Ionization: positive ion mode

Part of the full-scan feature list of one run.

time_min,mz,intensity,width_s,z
16.99,401.944,3.6e1,5,-
16.99,687.660,3.5e1,3,-
16.99,103.954,2.3e1,7,-
16.99,529.412,2.2e1,4,-
17.00,631.587,6.2e1,7,-
17.00,697.648,5.8e1,3,-
17.00,226.181,4.5e1,3,-
17.00,157.084,3.6e1,9,-
17.00,492.437,2.4e1,4,-
17.01,674.651,6.9e1,11,-
17.01,698.658,5.5e1,5,-
17.01,685.440,4.5e1,9,-
17.01,708.713,3.7e1,3,-
17.01,838.834,3.0e1,5,-
17.01,707.178,2.7e1,3,-
17.01,457.329,2.4e1,5,-
17.02,407.328,3.1e1,6,-
17.02,518.456,2.8e1,5,-
17.02,340.019,2.7e1,4,-
17.02,175.147,2.1e1,4,-
17.02,557.588,1.8e1,5,-
17.02,211.172,1.8e1,3,-
17.03,693.694,3.5e1,3,-
17.04,605.580,7.3e1,4,-
17.04,716.697,5.2e1,5,-
17.04,680.700,5.0e1,2,-
17.04,532.484,4.8e1,3,-
17.04,541.549,4.6e1,9,-
17.04,730.721,4.5e1,7,-
17.05,546.501,5.9e1,5,-
17.05,670.621,5.1e1,10,-
17.05,559.489,4.8e1,3,-
17.05,313.234,2.2e1,5,-
17.05,733.736,2.1e1,4,-
17.06,525.504,5.2e1,11,-
17.06,146.982,4.5e1,6,-
17.06,679.694,4.1e1,5,-
17.06,560.517,7.6e1,12,-
17.06,686.653,6.3e1,5,-
17.06,566.880,5.3e1,5,-
17.06,561.518,4.7e1,4,-
17.06,680.589,3.7e1,5,-
17.06,341.266,2.8e1,5,-
17.06,537.913,2.7e1,13,-
17.07,706.700,6.6e1,6,-
17.07,684.630,5.9e1,5,-
17.07,555.569,4.7e1,4,-
17.07,838.819,3.3e1,7,-
17.07,556.460,2.4e1,6,-
17.07,788.791,2.2e1,4,-
17.07,841.795,2.2e1,3,-
17.07,304.976,1.6e1,5,-
17.07,450.400,1.6e1,4,-
17.08,553.550,7.4e1,6,-
17.08,520.482,6.7e1,19,-
17.08,682.628,5.5e1,10,-
17.08,728.684,5.0e1,4,-
17.08,470.470,3.5e1,9,-
17.08,770.855,3.4e1,4,-
17.08,754.714,3.2e1,9,-
17.08,623.498,2.5e1,4,-
17.08,524.823,1.7e1,5,-
17.09,600.537,7.0e1,16,-
17.09,665.670,6.6e1,14,-
17.09,615.545,6.2e1,4,-
17.09,673.636,6.1e1,7,-
17.09,514.536,4.7e1,5,-
17.09,708.728,4.5e1,6,-
17.09,355.279,3.7e1,4,-
17.09,509.478,3.3e1,7,-
17.09,500.517,3.0e1,4,-
17.09,407.334,2.3e1,5,-
17.10,631.578,7.3e1,6,-
17.10,671.620,7.3e1,16,-
17.10,716.689,6.0e1,3,-
17.10,611.626,5.9e1,7,-
17.10,704.701,5.8e1,5,-
17.10,720.715,5.7e1,3,-
17.10,547.489,5.2e1,8,-
17.10,698.639,4.6e1,9,-
17.10,685.626,4.5e1,11,-
17.10,468.453,2.5e1,6,-
17.11,651.652,6.8e1,5,-
17.11,496.479,6.3e1,24,-
17.11,523.500,5.0e1,5,-
17.11,511.499,4.1e1,6,-
17.11,575.401,3.5e1,5,-
17.11,103.956,2.6e1,6,-
17.11,149.933,2.5e1,5,-
17.11,327.240,1.9e1,5,-
17.11,112.113,1.4e1,5,-
17.12,659.617,7.0e1,11,-
17.12,702.865,5.6e1,8,-
17.12,572.514,5.3e1,11,-
17.12,573.507,5.1e1,7,-
17.12,746.725,4.8e1,5,-
17.12,484.482,4.5e1,21,-
17.12,533.476,4.4e1,29,-
17.12,544.483,4.3e1,9,-
17.12,695.611,3.6e1,3,-
17.12,505.446,3.2e1,5,-
17.12,739.691,2.1e1,6,-
17.12,102.126,1.4e1,4,-
17.12,659.605,7.0e1,6,-
17.12,584.603,6.5e1,9,-
17.12,539.533,5.9e1,4,-
17.12,587.528,5.6e1,12,-
17.12,542.566,4.8e1,6,-
17.12,571.489,3.7e1,6,-
17.12,760.745,3.6e1,8,-
17.12,543.441,2.9e1,6,-
17.12,147.931,2.6e1,9,-
17.12,429.313,2.6e1,3,-
17.12,449.367,1.9e1,5,-
17.12,542.452,1.9e1,4,-
17.12,452.428,1.8e1,3,-
17.13,663.646,7.5e1,11,-
17.13,589.543,7.0e1,11,-
17.13,537.515,6.8e1,15,-
17.13,599.532,4.3e1,5,-
17.13,766.735,3.4e1,4,-
17.13,504.444,3.1e1,7,-
17.13,483.472,2.6e1,5,-
17.13,489.408,2.2e1,3,-
17.13,977.775,1.9e1,2,-
17.13,124.087,1.3e1,5,-
17.14,611.607,7.1e1,8,-
17.14,512.514,7.1e1,19,-
17.14,528.536,4.9e1,6,-
17.14,456.450,1.9e1,3,-
17.15,498.501,6.2e1,6,-
17.15,521.477,4.2e1,19,-
17.15,527.537,3.4e1,6,-
17.15,326.876,3.2e1,12,-
17.15,476.424,2.2e1,4,-
17.15,800.773,2.0e1,5,-
17.16,656.609,7.3e1,6,-
17.16,539.524,5.8e1,8,-
17.16,685.645,5.1e1,10,-
17.16,494.466,5.0e1,5,-
17.16,533.483,5.0e1,13,-
17.16,492.451,3.7e1,8,-
17.16,605.899,3.4e1,7,-
17.16,419.313,2.0e1,7,-
17.17,477.414,2.4e1,15,-
17.17,741.879,2.4e1,4,-
17.17,974.813,2.3e1,7,-
17.17,586.523,6.6e1,9,-
17.17,718.716,5.4e1,5,-
17.17,584.503,4.9e1,6,-
17.17,570.489,4.2e1,3,-
17.17,906.821,3.0e1,3,-
17.17,537.924,2.6e1,4,-
17.17,945.843,1.5e1,5,-
17.18,770.833,5.6e1,14,-
17.18,537.507,5.4e1,5,-
17.18,712.671,5.2e1,3,-
17.18,756.728,2.9e1,8,-
17.18,103.958,2.5e1,25,-
17.18,763.775,1.9e1,4,-
17.18,457.330,1.7e1,6,-
17.18,479.421,1.6e1,3,-
17.19,656.595,7.5e1,10,-
17.19,681.480,6.4e1,6,-
17.19,549.507,6.3e1,14,-
17.19,714.667,6.0e1,9,-
17.19,480.447,4.1e1,11,-
17.19,516.449,3.2e1,5,-
17.19,470.462,3.0e1,7,-
17.19,745.507,3.0e1,4,-
17.19,481.444,2.5e1,5,-
17.19,186.148,2.3e1,9,-
17.19,147.936,1.5e1,4,-
17.20,753.416,7.2e1,6,-
17.20,747.514,7.1e1,4,1
17.20,701.402,5.5e1,5,1
17.20,777.532,5.3e1,5,1
17.20,724.684,5.2e1,17,-
17.20,1347.888,4.1e1,5,-
17.20,507.466,3.8e1,8,-
17.20,514.526,3.6e1,12,-
17.20,478.425,3.0e1,3,-
17.20,842.755,1.6e1,4,-
17.21,673.640,6.7e1,3,-
17.21,736.541,6.4e1,5,-
17.21,684.628,6.3e1,6,-
17.21,587.525,6.0e1,12,-
17.21,532.472,5.6e1,4,-
17.21,626.541,4.2e1,4,-
17.21,464.413,2.4e1,4,-
17.21,877.843,2.4e1,5,-
17.21,775.558,2.0e1,3,-
17.22,722.538,5.4e1,5,-
17.22,669.610,4.9e1,6,-
17.22,683.607,4.5e1,5,-
17.22,766.736,3.4e1,4,-
17.22,735.768,3.1e1,5,-
17.22,478.434,3.0e1,4,-
17.22,357.263,1.9e1,5,-
17.23,686.634,7.1e1,3,-
17.23,696.505,6.9e1,3,-
17.23,561.503,6.5e1,8,-
17.23,657.601,6.2e1,3,-
17.23,665.457,5.9e1,8,-
17.23,509.486,3.8e1,10,-
17.23,706.496,3.7e1,4,-
17.23,1083.769,3.7e1,6,-
17.23,731.705,2.9e1,4,-
17.23,490.430,2.7e1,5,-
17.23,462.409,1.4e1,3,-
17.23,583.599,6.2e1,8,-
17.23,702.854,5.4e1,6,-
17.23,730.713,5.0e1,5,-
17.23,497.476,3.8e1,6,-
17.23,709.757,2.2e1,4,-
17.24,706.710,7.5e1,10,-
17.24,689.668,5.7e1,7,-
17.24,441.310,4.9e1,5,-
17.24,728.695,4.7e1,4,-
17.24,544.484,4.6e1,12,-
17.24,401.931,4.3e1,12,-
17.24,666.815,3.1e1,12,-
17.25,615.554,6.4e1,12,-
17.25,569.565,5.4e1,4,-
17.25,523.501,5.4e1,10,-
17.25,716.686,5.3e1,7,-
17.25,719.700,4.2e1,8,-
17.25,740.682,3.1e1,3,-
17.25,809.847,2.9e1,6,-
17.25,385.295,2.4e1,3,-
17.25,513.398,2.0e1,4,-
17.25,149.928,1.8e1,9,-
17.26,679.671,6.6e1,7,-
17.26,506.469,4.6e1,6,-
17.26,802.771,4.5e1,6,-
17.26,653.687,4.2e1,7,-
17.26,505.445,2.8e1,4,-
17.26,517.439,2.7e1,5,-
17.26,684.200,2.4e1,4,-
17.27,599.522,5.0e1,6,-
17.27,744.724,5.0e1,4,-
17.27,696.634,4.8e1,12,-
17.27,513.517,2.9e1,7,-
17.27,1006.750,2.7e1,5,-
17.27,327.250,1.8e1,6,-
17.27,294.937,1.5e1,4,-
17.28,686.646,7.4e1,3,-
17.28,546.494,7.3e1,21,-
17.28,734.769,6.1e1,10,-
17.28,694.699,5.1e1,5,-
17.28,494.470,4.9e1,8,-
17.28,129.989,4.9e1,39,-
17.28,705.695,4.3e1,4,-
17.28,527.528,4.2e1,5,-
17.28,597.609,7.4e1,6,-
17.28,691.661,6.3e1,10,-
17.28,703.666,6.2e1,9,-
17.28,712.669,5.0e1,5,-
17.28,723.649,3.4e1,4,-
17.28,758.721,3.2e1,3,-
17.28,729.707,2.9e1,5,-
17.28,102.128,1.8e1,15,-
17.29,355.284,5.0e1,9,-
17.29,575.423,4.3e1,5,-
17.29,585.505,3.6e1,4,-
17.29,530.830,2.8e1,8,-
17.29,497.485,2.6e1,6,-
17.29,766.708,2.4e1,4,-
17.29,408.356,2.2e1,4,-
17.30,586.533,6.9e1,11,-
17.30,684.637,6.8e1,6,-
17.30,640.579,6.4e1,6,-
17.30,511.495,4.0e1,12,-
17.30,974.798,2.3e1,4,-
17.31,589.544,7.4e1,5,-
17.31,718.715,6.7e1,4,-
17.31,643.594,5.9e1,3,-
17.31,732.724,5.1e1,9,-
17.31,728.692,5.0e1,4,-
17.31,571.486,3.6e1,8,-
17.31,519.455,3.5e1,8,-
17.31,739.666,2.4e1,5,-
17.31,147.931,2.1e1,7,-
17.31,755.699,1.9e1,4,-
17.32,702.856,6.5e1,8,-
17.32,572.513,6.0e1,8,-
17.32,504.452,3.3e1,3,-
17.32,489.398,2.3e1,4,-
17.32,313.237,2.1e1,5,-
17.33,512.516,7.2e1,16,-
17.33,671.613,6.1e1,5,-
17.33,555.563,5.5e1,16,-
17.33,711.656,3.2e1,10,-
17.33,906.824,3.1e1,4,-
17.33,505.439,3.0e1,4,-
17.33,773.781,2.9e1,6,-
17.33,440.424,1.6e1,5,-
17.33,136.020,1.5e1,5,-
17.34,556.564,5.7e1,4,-
17.34,655.587,5.2e1,8,-
17.34,338.340,4.7e1,8,-
17.34,667.563,3.4e1,6,-
17.34,673.895,3.0e1,4,-
17.34,495.461,2.8e1,6,-
17.34,530.472,2.6e1,3,-
17.34,485.360,1.8e1,4,-
17.34,663.650,7.5e1,6,-
17.34,566.890,7.5e1,12,-
17.34,531.403,6.0e1,3,-
17.34,535.503,5.6e1,15,-
17.34,599.525,5.4e1,6,-
17.34,708.508,4.9e1,5,-
17.34,938.757,3.5e1,19,-
17.34,393.293,2.9e1,9,-
17.34,611.509,2.3e1,4,-
17.34,170.098,1.3e1,5,-
17.35,628.568,7.4e1,6,-
17.35,539.539,5.9e1,4,-
17.35,613.541,5.0e1,5,-
17.35,482.468,4.0e1,7,-
17.35,653.674,3.6e1,6,-
17.36,770.836,6.6e1,10,-
17.36,498.504,5.9e1,6,-
17.36,541.543,5.3e1,18,-
17.36,570.481,4.2e1,5,-
17.36,468.447,3.3e1,22,-
17.36,341.264,2.6e1,2,-
17.37,659.619,7.3e1,11,-
17.37,601.542,7.1e1,10,-
17.37,532.475,6.6e1,14,-
17.37,687.645,6.6e1,9,-
17.37,413.263,5.1e1,3,-
17.37,406.326,5.0e1,12,-
17.37,713.662,4.6e1,4,-
17.37,514.532,3.8e1,4,-
17.38,144.985,7.5e1,4,-
17.38,520.479,6.6e1,12,-
17.38,399.310,6.3e1,5,-
17.38,694.490,4.6e1,2,-
17.38,666.829,3.0e1,3,-
17.38,304.977,2.1e1,8,-
17.39,675.640,7.6e1,3,-
17.39,494.463,4.7e1,8,-
17.39,605.896,3.4e1,5,-
17.39,543.453,3.2e1,7,-
17.39,103.954,2.1e1,7,-
17.39,706.692,7.0e1,3,-
17.39,684.630,6.9e1,7,-
17.39,509.480,4.7e1,5,-
17.39,870.770,3.6e1,9,-
17.39,504.450,3.5e1,5,-
17.39,727.679,2.9e1,6,-
17.39,294.941,1.4e1,7,-
17.40,643.580,6.8e1,7,-
17.40,733.723,3.6e1,5,-
17.40,355.272,3.5e1,4,-
17.40,530.468,3.3e1,4,-
17.40,505.451,2.9e1,4,-
17.40,750.505,2.2e1,4,-
17.41,413.274,6.7e1,14,-
17.41,677.659,6.6e1,9,-
17.41,673.635,6.6e1,11,-
17.41,585.507,4.6e1,3,-
17.41,528.546,4.3e1,6,-
17.41,741.860,3.2e1,7,-
17.41,515.435,2.5e1,7,-
17.42,629.576,7.1e1,18,-
17.42,498.894,7.1e1,5,-
17.42,718.703,7.0e1,22,-
17.42,714.681,6.0e1,17,1
17.42,558.502,5.2e1,8,-
17.42,731.698,3.8e1,3,-
17.42,796.756,2.5e1,7,-
17.42,528.437,1.8e1,2,-
17.42,197.974,1.6e1,5,-
17.43,563.525,7.1e1,8,-
17.43,575.527,6.4e1,37,-
17.43,732.725,4.7e1,5,-
17.43,527.534,3.9e1,7,-
17.44,691.664,5.1e1,3,-
17.44,506.459,4.5e1,4,-
17.44,737.595,2.7e1,4,-
17.44,768.718,2.4e1,7,-
17.44,454.428,2.1e1,5,-
17.45,651.657,6.6e1,4,-
17.45,469.921,5.5e1,7,-
17.45,326.876,2.9e1,11,-
17.45,721.756,2.1e1,6,-
17.45,467.425,1.8e1,3,-
17.45,243.944,1.7e1,7,-
17.45,577.539,7.4e1,12,-
17.45,598.606,6.4e1,5,-
17.45,694.696,6.1e1,5,-
17.45,587.522,5.7e1,10,-
17.45,547.491,5.3e1,24,-
17.45,694.496,4.6e1,8,-
17.45,733.533,3.3e1,5,-
17.45,452.412,2.7e1,5,-
17.45,473.357,1.9e1,4,-
17.45,529.547,1.3e1,3,-
